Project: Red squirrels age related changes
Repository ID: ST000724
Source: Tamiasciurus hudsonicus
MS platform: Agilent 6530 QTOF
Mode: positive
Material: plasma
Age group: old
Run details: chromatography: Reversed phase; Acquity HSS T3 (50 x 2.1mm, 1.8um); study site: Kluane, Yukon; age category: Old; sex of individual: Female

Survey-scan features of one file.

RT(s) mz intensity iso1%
1343 672.393 3.2e3 -
1343 698.400 1.6e4 -
1343 570.353 1.4e4 39
1343 738.446 7.8e3 48
1343 186.981 7.1e3 -
1343 764.457 6.6e3 50
1343 141.959 6.2e3 -
1343 357.240 6.2e3 -
1343 140.994 5.5e3 -
1343 786.457 4.7e3 -
1343 747.445 4.6e3 -
1343 592.330 4.2e3 -
1343 726.423 3.9e3 -
1343 509.320 3.9e3 57
1344 690.405 2.1e4 -
1344 622.373 1.9e4 36
1344 143.959 1.9e4 -
1344 750.450 1.9e4 46
1344 720.438 1.9e4 36
1344 706.426 1.8e4 42
1344 760.441 1.6e4 41
1344 385.292 1.6e4 -
1344 184.985 1.6e4 -
1344 740.415 1.4e4 45
1344 84.960 1.3e4 -
1344 868.528 1.1e4 -
1344 730.435 1.1e4 46
1344 762.450 1.1e4 -
1344 668.411 1.1e4 39
1344 680.413 1.1e4 -
1344 716.412 9.0e3 49
1344 748.444 9.0e3 45
1344 884.547 8.9e3 -
1344 736.443 8.5e3 -
1344 758.442 7.8e3 49
1344 644.370 7.5e3 53
1344 772.442 7.5e3 47
1344 145.954 7.5e3 -
1344 866.514 7.4e3 53
1344 742.426 7.3e3 -
1344 99.970 6.6e3 -
1344 774.450 6.0e3 58
1344 280.262 5.5e3 -
1344 675.402 5.4e3 -
1344 735.436 4.9e3 -
1344 890.522 4.9e3 -
1344 686.397 4.9e3 44
1344 798.453 4.7e3 58
1344 784.451 4.7e3 -
1344 856.552 4.6e3 66
1344 592.337 4.5e3 60
1344 269.247 3.5e3 -
1344 808.475 3.5e3 -
1344 768.444 3.3e3 -
1344 883.531 3.3e3 -
1344 714.404 1.4e4 42
1344 660.409 1.4e4 47
1344 694.423 1.4e4 37
1344 335.255 1.2e4 -
1344 606.372 1.1e4 -
1344 834.577 1.0e4 48
1344 852.529 1.0e4 -
1344 684.411 9.9e3 32
1344 862.560 8.6e3 -
1344 506.358 7.6e3 -
1344 529.345 7.1e3 36
1344 337.670 5.2e3 -
1344 754.432 5.1e3 50
1344 360.691 4.1e3 -
1344 703.415 4.0e3 -
1344 782.457 3.8e3 50
1344 630.367 3.6e3 52
1344 628.358 3.6e3 -
1344 536.360 3.4e3 -
1345 343.191 1.2e4 -
1345 471.346 6.4e3 -
1345 598.344 3.4e3 69
1345 473.344 1.7e4 30
1345 281.156 1.6e4 -
1345 290.143 6.4e3 -
1346 517.371 1.4e4 -
1346 810.984 1.0e4 91
1346 805.006 7.3e3 98
1346 288.641 6.1e3 -
1346 560.313 3.8e3 -
1346 809.986 3.5e3 -
1346 812.986 3.2e3 72
1347 289.641 1.9e4 -
1347 561.396 1.4e4 30
1347 290.639 8.1e3 24
1347 549.316 7.9e3 54
1347 548.812 4.0e3 -
1347 605.422 1.0e4 -
1348 311.258 1.7e4 24
1348 606.376 1.6e4 35
1348 354.409 1.6e4 30
1348 649.440 9.5e3 -
1348 693.456 9.1e3 -
1348 502.292 7.5e3 -
1348 666.415 8.4e3 -
1348 536.368 7.1e3 -
1348 737.488 5.9e3 -
1348 599.335 3.3e3 -
1348 590.846 3.2e3 -
1349 642.374 1.7e4 -
1349 329.673 9.8e3 38
1349 712.417 9.1e3 48
1349 648.395 6.8e3 -
1349 338.662 5.0e3 -
1349 513.356 3.8e3 -
1349 600.337 3.5e3 -
1349 339.665 3.5e3 -
1349 644.389 1.9e4 38
1349 610.374 1.5e4 38
1349 632.386 1.4e4 40
1349 84.960 1.1e4 -
1349 518.324 7.2e3 -
1349 357.240 4.4e3 -
1349 683.422 4.2e3 -
1349 330.680 3.7e3 -
1350 744.447 2.0e4 45
1350 752.466 1.8e4 44
1350 702.423 1.7e4 42
1350 766.446 1.1e4 44
1350 800.480 5.5e3 -
1350 825.528 5.1e3 -
1350 432.739 4.6e3 -
1350 903.543 4.6e3 -
1350 487.342 3.4e3 -
1350 626.397 1.2e4 44
1350 367.190 1.0e4 26
1350 808.497 9.4e3 50
1350 572.372 6.5e3 38
1350 908.536 6.3e3 58
1350 643.379 6.3e3 -
1350 896.547 6.2e3 50
1350 822.492 5.8e3 61
1350 697.430 5.6e3 -
1350 798.468 5.5e3 -
1350 345.685 5.4e3 -
1350 814.493 4.5e3 -
1350 701.431 3.6e3 -
1350 840.511 3.5e3 -
1350 875.532 3.5e3 -
1350 326.162 3.3e3 -
1351 774.461 2.0e4 46
1351 664.416 1.7e4 39
1351 712.433 1.5e4 41
1351 892.532 1.5e4 57
1351 578.378 9.0e3 37
1351 792.472 7.8e3 46
1351 656.388 4.6e3 -
1351 825.537 4.4e3 -
1351 856.540 4.2e3 -
1351 932.540 3.7e3 -
1351 724.442 9.0e3 48
1351 740.441 8.6e3 52
1351 618.376 5.3e3 -
1351 283.644 4.2e3 -
1351 307.226 4.2e3 -
1351 529.328 4.1e3 -
1351 821.492 3.6e3 -
1352 274.655 1.8e4 29
1352 884.530 1.5e4 53
1352 634.405 1.1e4 46
1352 596.393 1.1e4 35
1352 916.537 6.3e3 57
1352 914.524 4.9e3 59
1352 337.270 4.2e3 -
1352 263.238 4.1e3 -
1352 365.265 3.4e3 -
1352 304.156 3.4e3 -
1352 919.549 3.3e3 -
1352 256.263 6.9e3 -
1353 806.518 1.4e4 -
1353 353.701 8.3e3 42
1353 824.535 7.9e3 -
1353 869.537 7.1e3 -
1353 782.462 5.8e3 -
1353 901.533 4.9e3 -
1353 337.687 4.3e3 -
1353 781.467 4.1e3 -
1353 434.755 3.8e3 56
1353 468.306 3.5e3 -
1353 785.470 3.4e3 -
1353 441.741 3.4e3 -
1353 504.343 1.4e4 35
1353 820.496 7.9e3 -
1353 654.427 7.5e3 -
1353 566.379 5.7e3 36
1353 803.496 4.1e3 -
1353 823.508 3.3e3 -
1354 311.258 2.0e4 -
1354 570.354 1.7e4 38
1354 866.530 1.0e4 46
1354 778.469 8.6e3 49
1354 920.548 4.8e3 56
1354 293.663 4.3e3 -
1354 758.456 1.8e4 48
1354 742.437 1.2e4 49
1354 738.450 9.8e3 51
1354 352.695 9.3e3 36
1354 900.528 8.7e3 -
1354 670.406 8.2e3 48
1354 786.465 7.7e3 54
1354 818.507 6.7e3 51
1354 279.232 6.2e3 -
1354 793.474 4.2e3 -
1354 443.748 3.7e3 50
1354 487.350 3.2e3 -
1355 580.397 2.0e4 34
1355 790.485 1.6e4 46
1355 764.465 1.6e4 42
1355 772.463 1.5e4 45
1355 861.534 1.3e4 -
1355 788.474 1.3e4 51
1355 804.494 1.1e4 -
1355 686.424 1.1e4 -
1355 710.434 1.1e4 39
1355 768.455 1.0e4 52
1355 661.427 8.6e3 -
1355 822.516 8.2e3 48
1355 800.476 6.2e3 50
1355 669.416 6.1e3 -
1355 838.541 4.8e3 -
1355 367.697 4.3e3 -
1355 821.503 4.2e3 -
1355 168.983 3.5e3 -
1355 531.374 3.3e3 -
1355 685.414 3.2e3 -
1355 682.427 1.4e4 44
1355 848.538 1.3e4 -
1355 760.466 1.3e4 48
1355 882.521 9.9e3 54
1355 726.435 8.6e3 60
1355 754.452 8.5e3 49
1355 879.546 8.1e3 -
1355 880.546 8.0e3 55
1355 887.547 7.5e3 -
1355 816.508 6.2e3 -
1355 918.542 5.6e3 -
1355 812.485 5.5e3 -
1355 810.490 5.2e3 -
1355 924.538 4.1e3 -
1355 926.541 4.0e3 -
1355 859.531 4.0e3 -
1355 433.746 3.9e3 56
1355 442.743 3.3e3 -
1355 783.466 3.3e3 -
1355 444.751 3.2e3 60
1356 864.554 1.5e4 49
1356 888.554 1.1e4 52
1356 506.357 7.7e3 29
1356 910.543 6.6e3 -
1356 435.756 4.9e3 -
1356 538.521 3.6e3 -
1356 281.663 1.9e4 28
1356 632.392 1.5e4 41
1356 543.341 4.7e3 -
1356 435.762 4.6e3 53
1356 337.272 4.3e3 -
1357 536.372 1.1e4 29
1357 311.161 3.6e3 -
1357 835.554 3.2e3 -
1357 762.462 2.1e4 46
1357 335.256 7.7e3 -
1357 399.311 5.1e3 -
1357 313.274 4.5e3 -
1357 641.420 3.8e3 -
1358 360.709 1.3e4 38
1358 707.448 1.3e4 -
1358 752.450 9.4e3 -
1358 478.329 9.2e3 -
1358 443.333 6.9e3 -
1358 816.503 6.4e3 -
1358 415.320 5.6e3 -
1358 344.695 5.2e3 -
1358 687.423 4.6e3 -
1358 229.038 4.4e3 -
1358 902.540 8.1e3 -
1358 487.360 7.6e3 29
1358 784.466 6.6e3 -
1358 592.396 6.6e3 43
1358 836.534 4.4e3 53
1358 358.693 3.5e3 -
1359 530.359 1.5e4 -
1359 531.380 1.0e4 -
1359 842.515 8.9e3 54
1359 786.485 7.3e3 48
1359 575.413 6.1e3 39
1359 680.431 1.7e4 34
1359 274.217 1.7e4 -
1359 878.541 1.6e4 -
1359 886.543 1.4e4 -
1359 738.483 1.3e4 34
1359 338.679 1.1e4 44
1359 806.534 8.9e3 50
1359 347.665 6.0e3 -
1359 794.514 5.1e3 -
1359 636.588 5.0e3 51
1359 282.278 4.4e3 -
1359 366.694 4.4e3 -
1360 876.530 2.0e4 51
1360 870.546 1.8e4 46
1360 868.531 1.3e4 -
1360 804.515 1.3e4 -
1360 872.555 1.3e4 -
1360 874.542 8.9e3 -
1360 898.522 7.6e3 56
1360 866.525 7.3e3 -
1360 812.529 7.2e3 -
1360 858.534 7.0e3 -
1360 914.542 5.0e3 54
1360 814.524 4.8e3 58
1360 596.374 4.3e3 -
1360 928.549 3.9e3 -
1360 930.546 3.8e3 -
1360 839.553 3.4e3 -
1360 610.404 2.1e4 32
1360 684.418 1.2e4 -
1360 699.433 5.7e3 -
1360 600.360 3.2e3 -
1361 550.385 5.6e3 -
1361 543.343 1.6e4 63
1361 290.649 7.1e3 -
1361 311.162 5.4e3 39
1361 291.648 3.5e3 -
1362 552.331 8.3e3 61
1362 805.021 6.6e3 42
1362 815.010 3.8e3 -
1363 482.325 1.3e4 29
1363 644.393 8.0e3 41
1364 778.490 6.5e3 42
1364 685.441 6.3e3 77
1364 282.165 5.7e3 -
1364 694.453 1.4e4 46
1364 423.761 1.0e4 45
1364 432.748 6.3e3 41
1365 760.480 1.3e4 46
1365 634.422 1.1e4 42
1365 433.749 4.5e3 -
1365 720.466 1.4e4 46
1365 357.300 1.2e4 -
1365 900.547 8.6e3 61
1365 776.495 6.9e3 51
1365 768.475 6.6e3 57
1365 714.442 6.5e3 -
1365 339.289 5.8e3 -
1365 738.462 5.2e3 -
1365 782.469 4.9e3 48
1365 305.248 4.9e3 -
1365 752.488 4.6e3 -
1365 713.443 3.7e3 -
1365 684.431 3.6e3 -
1366 572.369 2.0e4 32
1366 822.551 1.9e4 46
1366 678.457 1.7e4 -
1366 337.168 1.6e4 -
1366 842.527 1.6e4 -
1366 660.421 1.5e4 38
1366 866.530 1.3e4 56
1366 772.478 1.3e4 52
1366 837.571 1.2e4 -
1366 859.560 1.1e4 -
1366 882.536 1.0e4 56
1366 436.769 9.4e3 51
1366 726.443 9.2e3 46
1366 319.196 9.1e3 -
1366 740.450 8.1e3 56
1366 764.495 7.8e3 51
1366 339.164 7.0e3 -
1366 687.441 6.9e3 -
1366 637.430 6.8e3 -
1366 281.248 6.4e3 -
1366 745.477 6.1e3 -
1366 865.548 5.7e3 -
1366 784.487 4.5e3 -
1366 796.510 3.8e3 -
1366 925.560 3.7e3 -
1366 767.483 3.4e3 -
1366 798.501 3.4e3 73
1366 878.559 1.6e4 -
1366 670.408 1.5e4 39
1366 632.402 1.1e4 -
1366 902.558 8.9e3 57
1366 445.756 5.4e3 47
1366 944.563 5.2e3 56
1366 921.562 4.9e3 -
1366 819.539 4.3e3 -
1367 923.018 7.9e3 -
1367 672.425 2.0e4 37
1367 886.555 1.4e4 59
1367 736.476 1.4e4 -
1367 881.555 5.1e3 -
1367 800.499 5.0e3 -
1367 942.562 4.2e3 58
1367 936.562 4.1e3 60
1367 759.472 3.7e3 -
1367 446.753 3.6e3 -
1368 912.556 1.6e4 52
